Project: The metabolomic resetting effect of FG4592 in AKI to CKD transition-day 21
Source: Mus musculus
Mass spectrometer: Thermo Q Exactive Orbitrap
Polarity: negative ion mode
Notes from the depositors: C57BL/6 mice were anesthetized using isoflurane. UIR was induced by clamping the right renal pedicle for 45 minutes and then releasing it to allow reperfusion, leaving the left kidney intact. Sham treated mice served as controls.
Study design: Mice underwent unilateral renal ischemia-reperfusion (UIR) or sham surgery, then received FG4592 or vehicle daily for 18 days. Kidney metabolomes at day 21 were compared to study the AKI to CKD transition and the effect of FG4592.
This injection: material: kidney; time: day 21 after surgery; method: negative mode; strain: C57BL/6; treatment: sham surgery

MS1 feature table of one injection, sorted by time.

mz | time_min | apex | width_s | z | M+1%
612.262 | 12.79 | 7.9e4 | 17 | - | -
237.062 | 12.79 | 6.1e4 | 77 | - | -
309.208 | 12.79 | 4.7e4 | 17 | - | -
223.028 | 12.82 | 5.8e5 | 5 | - | -
367.217 | 12.82 | 2.7e5 | 9 | - | -
645.296 | 12.82 | 2.5e5 | 5 | - | -
313.239 | 12.82 | 1.8e5 | 9 | - | -
277.181 | 12.82 | 1.8e5 | 9 | - | -
180.841 | 12.82 | 7.8e4 | 22 | - | -
167.034 | 12.82 | 5.9e4 | 67 | - | -
112.003 | 12.82 | 5.3e4 | 52 | - | -
305.097 | 12.82 | 4.8e4 | 17 | - | -
124.998 | 12.82 | 4.7e4 | 69 | - | -
109.028 | 12.82 | 3.9e4 | 15 | - | -
566.348 | 12.84 | 6.2e5 | 17 | 1 | 36
540.367 | 12.84 | 7.1e4 | 8 | - | -
550.353 | 12.84 | 6.5e4 | 17 | - | -
505.258 | 12.84 | 6.1e4 | 11 | - | -
532.301 | 12.84 | 5.7e4 | 19 | - | -
115.943 | 12.84 | 4.7e4 | 52 | - | -
134.035 | 12.84 | 4.2e4 | 13 | - | -
170.081 | 12.84 | 3.8e4 | 14 | - | -
275.169 | 12.87 | 5.0e5 | 9 | - | -
676.312 | 12.87 | 1.1e5 | 8 | - | -
300.255 | 12.87 | 7.6e4 | 9 | - | -
423.243 | 12.87 | 7.3e4 | 46 | - | -
482.317 | 12.87 | 5.8e4 | 39 | - | -
540.277 | 12.87 | 4.9e4 | 9 | - | -
241.217 | 12.87 | 4.8e4 | 9 | - | -
527.356 | 12.87 | 4.1e4 | 6 | - | -
172.061 | 12.87 | 3.4e4 | 12 | - | -
239.077 | 12.90 | 1.1e5 | 79 | - | -
447.167 | 12.90 | 1.1e5 | 5 | - | -
128.958 | 12.90 | 5.6e4 | 49 | - | -
85.172 | 12.90 | 3.0e4 | 20 | - | -
621.296 | 12.92 | 5.5e5 | 6 | - | -
148.043 | 12.92 | 5.5e5 | 98 | - | -
477.247 | 12.92 | 4.1e5 | 6 | - | -
150.055 | 12.92 | 8.5e4 | 29 | - | -
216.013 | 12.92 | 7.1e4 | 22 | - | -
94.979 | 12.92 | 5.4e4 | 18 | - | -
118.050 | 12.95 | 4.6e5 | 183 | - | -
144.065 | 12.95 | 2.6e5 | 544 | - | -
191.107 | 12.95 | 2.2e5 | 8 | - | -
560.382 | 12.95 | 6.1e4 | 9 | - | -
606.380 | 12.97 | 9.2e4 | 17 | - | -
173.117 | 12.97 | 4.5e4 | 12 | - | -
88.039 | 13.00 | 4.0e5 | 131 | - | -
115.058 | 13.00 | 6.2e4 | 28 | - | -
405.305 | 13.00 | 6.1e4 | 12 | - | -
563.071 | 13.00 | 4.4e4 | 20 | - | -
526.116 | 13.00 | 4.3e4 | 19 | - | -
206.082 | 13.00 | 3.7e4 | 11 | - | -
142.923 | 13.03 | 3.1e5 | 26 | - | -
134.895 | 13.03 | 1.8e5 | 15 | - | -
486.149 | 13.03 | 5.9e4 | 12 | - | -
160.934 | 13.05 | 3.0e5 | 44 | - | -
546.286 | 13.05 | 2.5e5 | 6 | - | -
556.363 | 13.05 | 1.4e5 | 11 | - | -
138.030 | 13.05 | 4.3e4 | 19 | - | -
159.102 | 13.05 | 4.0e4 | 15 | - | -
284.268 | 13.05 | 3.6e4 | 15 | - | -
498.356 | 13.07 | 6.4e5 | 6 | - | -
458.238 | 13.07 | 4.0e5 | 6 | 1 | 29
446.296 | 13.07 | 3.4e5 | 8 | - | -
145.922 | 13.07 | 9.2e4 | 45 | - | -
111.007 | 13.07 | 6.7e4 | 98 | - | -
149.988 | 13.07 | 6.4e4 | 15 | - | -
167.045 | 13.07 | 5.3e4 | 18 | - | -
466.322 | 13.07 | 5.2e4 | 11 | - | -
556.277 | 13.10 | 4.8e5 | 9 | - | -
255.197 | 13.10 | 3.3e5 | 8 | - | -
607.199 | 13.10 | 2.4e5 | 6 | - | -
159.938 | 13.10 | 8.0e4 | 37 | - | -
167.034 | 13.10 | 6.3e4 | 14 | - | -
159.085 | 13.10 | 6.1e4 | 33 | - | -
808.516 | 13.10 | 5.4e4 | 22 | - | -
91.842 | 13.10 | 4.3e4 | 23 | - | -
531.274 | 13.13 | 5.2e5 | 5 | - | -
121.998 | 13.13 | 4.8e5 | 60 | - | -
324.201 | 13.13 | 1.1e5 | 8 | - | -
636.390 | 13.13 | 1.0e5 | 12 | - | -
447.223 | 13.13 | 4.5e4 | 9 | - | -
438.299 | 13.15 | 1.1e5 | 17 | - | -
293.213 | 13.15 | 1.0e5 | 20 | - | -
438.279 | 13.15 | 9.9e4 | 15 | - | -
854.587 | 13.15 | 6.6e4 | 28 | - | -
207.139 | 13.18 | 6.6e5 | 11 | 1 | 16
267.197 | 13.18 | 4.9e5 | 6 | - | -
465.319 | 13.18 | 2.7e5 | 43 | - | -
379.210 | 13.18 | 2.6e5 | 20 | - | -
418.246 | 13.18 | 8.0e4 | 14 | - | -
212.999 | 13.18 | 7.2e4 | 38 | - | -
548.337 | 13.18 | 6.9e4 | 11 | - | -
291.197 | 13.18 | 6.0e4 | 40 | - | -
201.113 | 13.18 | 5.3e4 | 29 | - | -
153.055 | 13.18 | 5.0e4 | 79 | - | -
161.935 | 13.18 | 4.3e4 | 17 | - | -
396.225 | 13.20 | 2.0e5 | 19 | - | -
491.342 | 13.20 | 1.2e5 | 14 | - | -
333.209 | 13.20 | 9.3e4 | 15 | - | -
135.049 | 13.20 | 8.5e4 | 17 | - | -
94.809 | 13.20 | 8.2e4 | 17 | - | -
138.001 | 13.20 | 5.8e4 | 66 | - | -
91.842 | 13.20 | 4.4e4 | 6 | - | -
437.276 | 13.23 | 3.0e5 | 17 | - | -
379.215 | 13.23 | 2.4e5 | 19 | - | -
620.358 | 13.23 | 1.5e5 | 31 | 1 | 42
286.185 | 13.23 | 1.3e5 | 12 | - | -
515.125 | 13.23 | 7.8e4 | 14 | - | -
769.551 | 13.23 | 6.0e4 | 12 | - | -
233.155 | 13.23 | 4.6e4 | 12 | - | -
359.225 | 13.26 | 7.0e4 | 9 | - | -
387.115 | 13.26 | 5.5e4 | 49 | - | -
538.353 | 13.26 | 5.0e4 | 11 | - | -
85.173 | 13.26 | 5.0e4 | 28 | - | -
83.023 | 13.26 | 4.7e4 | 20 | - | -
171.019 | 13.28 | 7.8e4 | 74 | - | -
275.151 | 13.28 | 6.0e4 | 16 | - | -
256.072 | 13.28 | 5.7e4 | 11 | - | -
572.301 | 13.31 | 2.7e5 | 5 | - | -
433.237 | 13.31 | 1.5e5 | 6 | - | -
819.560 | 13.31 | 7.5e4 | 12 | - | -
91.841 | 13.31 | 6.6e4 | 46 | - | -
395.061 | 13.33 | 4.6e5 | 9 | 1 | 22
210.077 | 13.33 | 1.9e5 | 14 | - | -
118.926 | 13.33 | 1.7e5 | 99 | - | -
575.053 | 13.33 | 1.4e5 | 23 | - | -
143.921 | 13.33 | 1.3e5 | 105 | - | -
423.082 | 13.33 | 8.3e4 | 9 | - | -
525.095 | 13.33 | 7.7e4 | 34 | - | -
486.148 | 13.33 | 6.7e4 | 11 | - | -
173.117 | 13.33 | 6.4e4 | 14 | - | -
923.508 | 13.33 | 6.1e4 | 16 | - | -
243.197 | 13.36 | 4.8e5 | 6 | - | -
198.032 | 13.36 | 3.5e5 | 137 | - | -
533.290 | 13.36 | 3.0e5 | 8 | - | -
739.917 | 13.36 | 1.0e5 | 50 | - | -
138.959 | 13.36 | 8.3e4 | 40 | - | -
577.051 | 13.36 | 8.3e4 | 16 | - | -
237.062 | 13.36 | 6.8e4 | 11 | - | -
120.895 | 13.36 | 5.8e4 | 28 | - | -
497.076 | 13.39 | 5.6e5 | 18 | 1 | 40
313.239 | 13.39 | 3.8e5 | 6 | - | -
134.888 | 13.39 | 1.7e5 | 9 | - | -
193.086 | 13.39 | 1.6e5 | 8 | - | -
455.029 | 13.39 | 1.2e5 | 20 | - | -
136.888 | 13.39 | 9.1e4 | 20 | - | -
465.057 | 13.39 | 9.1e4 | 23 | - | -
133.049 | 13.39 | 8.8e4 | 12 | - | -
515.086 | 13.41 | 5.9e5 | 20 | 1 | 35
531.319 | 13.41 | 5.1e5 | 6 | - | -
727.324 | 13.41 | 2.9e5 | 9 | - | -
287.166 | 13.41 | 2.7e5 | 9 | - | -
138.889 | 13.41 | 2.5e5 | 17 | - | -
329.092 | 13.41 | 1.7e5 | 6 | - | -
126.904 | 13.41 | 1.4e5 | 9 | - | -
651.381 | 13.41 | 1.3e5 | 29 | - | -
441.102 | 13.41 | 1.2e5 | 14 | - | -
178.025 | 13.41 | 9.6e4 | 46 | - | -
432.198 | 13.41 | 9.3e4 | 11 | - | -
241.181 | 13.41 | 8.5e4 | 8 | - | -
152.885 | 13.41 | 7.9e4 | 15 | - | -
817.374 | 13.41 | 7.0e4 | 8 | - | -
252.956 | 13.41 | 6.9e4 | 12 | - | -
101.932 | 13.41 | 6.6e4 | 16 | - | -
181.067 | 13.41 | 4.3e4 | 23 | - | -
100.932 | 13.44 | 6.0e5 | 20 | - | -
142.923 | 13.44 | 5.2e5 | 22 | - | -
427.201 | 13.44 | 5.2e5 | 9 | 1 | 24
667.535 | 13.44 | 4.0e5 | 12 | 1 | 36
132.922 | 13.44 | 3.9e5 | 20 | - | -
455.192 | 13.44 | 3.1e5 | 12 | - | -
121.003 | 13.44 | 2.6e5 | 99 | - | -
202.965 | 13.44 | 2.3e5 | 14 | - | -
118.926 | 13.44 | 2.3e5 | 37 | - | -
113.925 | 13.44 | 2.2e5 | 18 | - | -
82.953 | 13.44 | 2.0e5 | 11 | - | -
93.008 | 13.44 | 1.8e5 | 105 | - | -
369.241 | 13.44 | 1.7e5 | 14 | - | -
85.998 | 13.44 | 1.4e5 | 20 | - | -
117.918 | 13.44 | 1.3e5 | 23 | - | -
178.843 | 13.44 | 1.2e5 | 23 | - | -
445.191 | 13.44 | 1.2e5 | 9 | - | -
666.538 | 13.44 | 1.1e5 | 8 | - | -
500.074 | 13.44 | 9.2e4 | 20 | - | -
404.130 | 13.44 | 8.7e4 | 18 | - | -
348.012 | 13.44 | 7.5e4 | 14 | - | -
189.041 | 13.44 | 6.7e4 | 19 | - | -
99.924 | 13.46 | 6.7e5 | 54 | - | -
362.238 | 13.46 | 4.9e5 | 5 | - | -
255.233 | 13.46 | 4.8e5 | 45 | - | -
114.933 | 13.46 | 3.5e5 | 48 | - | -
139.928 | 13.46 | 2.3e5 | 105 | - | -
485.093 | 13.46 | 2.3e5 | 40 | 1 | 31
450.135 | 13.46 | 2.0e5 | 48 | - | -
134.888 | 13.46 | 1.8e5 | 15 | - | -
405.232 | 13.46 | 1.8e5 | 87 | - | -
104.034 | 13.46 | 1.8e5 | 243 | - | -
109.932 | 13.46 | 1.4e5 | 28 | - | -
